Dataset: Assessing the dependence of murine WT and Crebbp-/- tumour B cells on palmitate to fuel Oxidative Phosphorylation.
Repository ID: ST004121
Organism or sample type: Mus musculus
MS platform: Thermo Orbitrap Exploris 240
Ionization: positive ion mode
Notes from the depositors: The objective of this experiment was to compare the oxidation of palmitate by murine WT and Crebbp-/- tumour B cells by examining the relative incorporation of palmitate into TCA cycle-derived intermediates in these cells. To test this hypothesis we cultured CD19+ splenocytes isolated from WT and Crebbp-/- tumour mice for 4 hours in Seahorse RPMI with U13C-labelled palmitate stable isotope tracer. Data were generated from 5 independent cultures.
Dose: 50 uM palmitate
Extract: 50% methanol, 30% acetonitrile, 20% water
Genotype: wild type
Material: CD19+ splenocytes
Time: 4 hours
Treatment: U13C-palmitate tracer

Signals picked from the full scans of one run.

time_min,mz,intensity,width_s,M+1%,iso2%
1.20,492.324,6.8e4,4,-,-
1.22,876.560,7.3e5,8,53,-
1.22,122.097,6.5e5,31,-,-
1.22,892.614,5.0e5,8,-,-
1.22,86.952,4.5e5,4,-,-
1.22,760.514,4.4e5,11,43,-
1.22,627.535,4.3e5,7,48,-
1.22,784.513,3.7e5,12,43,-
1.22,84.286,3.6e5,4,-,-
1.22,740.369,2.9e5,6,44,-
1.22,417.159,1.6e5,9,-,-
1.22,852.560,1.1e5,5,-,-
1.23,780.577,8.5e5,16,29,-
1.23,351.243,4.9e5,9,101,-
1.23,628.552,4.0e5,16,-,-
1.23,762.528,3.9e5,9,41,-
1.23,576.332,3.2e5,7,-,-
1.23,786.529,2.9e5,10,-,-
1.23,87.400,2.5e5,16,-,-
1.23,654.297,2.3e5,5,-,-
1.23,682.363,2.1e5,5,-,-
1.23,680.481,1.9e5,8,-,-
1.23,666.369,1.5e5,5,-,-
1.23,605.316,1.5e5,6,-,-
1.23,434.780,1.4e5,5,-,-
1.23,861.548,1.3e5,6,-,-
1.25,756.577,8.4e5,11,-,-
1.25,738.508,3.4e5,20,-,-
1.25,526.362,3.1e5,8,-,-
1.25,263.935,2.0e5,6,-,-
1.25,74.497,1.7e5,12,-,-
1.25,538.145,1.6e5,6,-,-
1.26,72.815,6.4e5,10,-,-
1.26,674.463,5.6e5,9,32,-
1.26,778.576,5.4e5,17,-,-
1.26,684.203,5.2e5,11,68,-
1.26,71.038,4.1e5,10,-,-
1.26,855.574,3.6e5,12,-,-
1.26,719.542,3.3e5,16,-,-
1.26,463.131,3.1e5,9,-,-
1.26,83.170,2.9e5,14,-,-
1.26,878.575,2.9e5,10,-,-
1.26,860.616,2.8e5,13,-,-
1.26,722.513,2.6e5,16,-,-
1.26,659.288,2.6e5,4,-,-
1.26,755.575,2.5e5,15,-,-
1.26,628.197,2.5e5,7,-,-
1.26,371.101,2.4e5,9,-,-
1.26,80.503,2.4e5,15,-,-
1.26,87.288,2.3e5,4,-,-
1.26,728.559,2.2e5,7,-,-
1.26,85.507,2.1e5,12,-,-
1.26,554.574,2.0e5,7,-,-
1.26,773.532,1.9e5,6,-,-
1.26,82.281,1.7e5,5,-,-
1.26,83.281,1.5e5,8,-,-
1.26,612.165,1.2e5,5,-,-
1.28,742.540,9.7e5,14,47,-
1.28,858.601,4.5e5,13,-,-
1.28,788.523,3.9e5,15,34,-
1.28,85.395,3.9e5,15,-,-
1.28,84.621,3.6e5,5,-,-
1.28,389.112,3.4e5,11,-,-
1.28,629.555,3.0e5,10,-,-
1.28,89.955,2.9e5,12,-,-
1.28,480.157,2.6e5,7,-,-
1.28,734.592,2.4e5,20,-,-
1.28,857.589,2.0e5,13,-,-
1.28,646.614,1.9e5,7,-,-
1.28,297.083,1.7e5,5,-,-
1.28,703.547,1.6e5,8,-,-
1.28,290.189,1.5e5,9,-,-
1.28,88.062,1.3e5,7,-,-
1.29,89.843,6.0e5,12,-,-
1.29,628.183,5.2e5,12,-,-
1.29,797.589,4.8e5,14,-,-
1.29,779.577,4.8e5,9,-,-
1.29,816.591,3.0e5,13,-,-
1.29,790.623,2.6e5,7,-,-
1.29,805.557,2.5e5,16,-,-
1.29,630.567,2.0e5,7,-,-
1.29,504.426,1.5e5,13,-,-
1.31,90.067,8.9e5,16,-,-
1.31,838.633,6.3e5,19,-,-
1.31,827.658,5.4e5,15,-,-
1.31,700.528,4.8e5,7,-,-
1.31,90.179,4.1e5,15,-,-
1.31,772.528,3.5e5,16,-,-
1.31,721.591,3.1e5,16,-,-
1.31,81.507,3.1e5,14,-,-
1.31,686.201,2.6e5,11,-,-
1.31,862.632,2.6e5,21,58,-
1.31,735.636,2.6e5,5,-,-
1.31,538.520,1.9e5,12,-,-
1.31,85.399,1.9e5,15,-,-
1.31,820.586,1.8e5,12,-,-
1.31,89.731,1.7e5,9,-,-
1.31,613.541,1.5e5,9,-,-
1.32,84.397,1.0e6,7,-,-
1.32,736.640,9.9e5,16,-,-
1.32,87.064,8.4e5,14,-,-
1.32,754.539,8.3e5,16,54,-
1.32,704.523,7.8e5,14,-,-
1.32,766.575,7.6e5,11,48,-
1.32,722.593,7.3e5,11,-,-
1.32,720.553,7.2e5,12,42,-
1.32,87.176,6.7e5,14,-,-
1.32,423.351,5.7e5,13,-,-
1.32,792.693,5.6e5,17,42,-
1.32,733.619,5.2e5,17,46,-
1.32,415.189,4.7e5,13,-,-
1.32,88.290,4.5e5,13,-,-
1.32,854.570,4.4e5,15,-,-
1.32,856.585,4.1e5,10,-,-
1.32,88.736,3.9e5,16,-,-
1.32,89.619,3.6e5,14,-,-
1.32,352.321,3.1e5,17,-,-
1.32,87.512,3.0e5,16,-,-
1.32,87.288,3.0e5,11,-,-
1.32,702.544,2.9e5,21,-,-
1.32,778.539,2.9e5,17,-,-
1.32,84.509,2.8e5,13,-,-
1.32,690.507,2.7e5,16,-,-
1.32,653.442,2.7e5,10,-,-
1.32,564.296,2.5e5,14,-,-
1.32,88.401,2.3e5,12,-,-
1.32,859.605,1.9e5,12,-,-
1.32,738.544,1.9e5,7,-,-
1.32,570.627,1.9e5,11,-,-
1.32,195.644,1.9e5,10,-,-
1.32,83.068,1.6e5,16,-,-
1.32,92.734,1.6e5,6,-,-
1.34,796.585,8.8e5,16,-,-
1.34,719.579,8.6e5,16,59,-
1.34,705.589,8.6e5,15,-,-
1.34,81.395,8.0e5,15,-,-
1.34,828.661,8.0e5,17,45,-
1.34,87.400,7.6e5,17,-,-
1.34,718.540,7.3e5,17,-,-
1.34,762.660,6.2e5,16,-,-
1.34,812.655,6.0e5,4,60,-
1.34,402.339,5.1e5,15,-,-
1.34,79.512,4.1e5,18,-,-
1.34,82.956,4.1e5,6,-,-
1.34,771.572,3.8e5,11,-,-
1.34,433.352,3.6e5,14,-,-
1.34,108.059,3.5e5,5,-,-
1.34,86.293,3.4e5,17,-,-
1.34,81.619,3.1e5,16,-,-
1.34,341.305,2.9e5,21,-,-
1.34,704.559,2.7e5,7,-,-
1.34,432.263,2.6e5,12,-,-
1.34,425.775,2.5e5,9,-,-
1.34,757.580,2.5e5,18,-,-
1.34,87.175,2.4e5,16,-,-
1.34,761.650,2.1e5,17,-,-
1.34,430.389,2.1e5,8,-,-
1.34,189.643,1.8e5,12,-,-
1.34,86.069,1.8e5,13,-,-
1.34,733.591,1.8e5,7,-,-
1.35,355.285,1.1e6,11,26,-
1.35,376.342,8.8e5,22,25,-
1.35,373.295,8.2e5,11,-,-
1.35,387.311,7.5e5,13,42,-
1.35,719.629,6.9e5,15,-,-
1.35,359.316,6.1e5,24,-,-
1.35,313.274,5.3e5,21,-,-
1.35,405.321,5.0e5,14,-,-
1.35,804.554,4.5e5,18,-,-
1.35,737.698,4.0e5,16,-,-
1.35,822.601,3.8e5,12,-,-
1.35,263.128,3.6e5,16,-,-
1.35,839.635,3.4e5,17,-,-
1.35,815.692,3.3e5,17,-,-
1.35,332.288,2.8e5,19,-,-
1.35,678.507,2.7e5,10,-,-
1.35,226.992,2.4e5,11,-,-
1.35,184.073,2.4e5,14,-,-
1.35,90.066,2.1e5,15,-,-
1.35,349.314,2.1e5,13,-,-
1.35,78.504,2.1e5,16,-,-
1.35,824.616,2.0e5,13,-,-
1.35,449.185,1.8e5,10,-,-
1.35,300.199,1.7e5,10,-,-
1.35,104.054,1.7e5,12,-,-
1.35,457.238,1.7e5,13,-,-
1.37,79.401,1.0e6,17,-,-
1.37,735.683,9.1e5,15,-,-
1.37,763.659,7.7e5,11,-,-
1.37,691.529,6.5e5,17,34,-
1.37,772.624,6.4e5,17,-,-
1.37,398.205,6.1e5,13,-,-
1.37,814.629,4.7e5,14,-,-
1.37,772.586,4.5e5,17,61,-
1.37,754.574,4.3e5,11,-,-
1.37,357.300,3.2e5,10,-,-
1.37,226.994,3.1e5,13,-,-
1.37,149.023,2.8e5,18,-,-
1.37,791.690,2.1e5,20,-,-
1.37,809.653,2.0e5,12,-,-
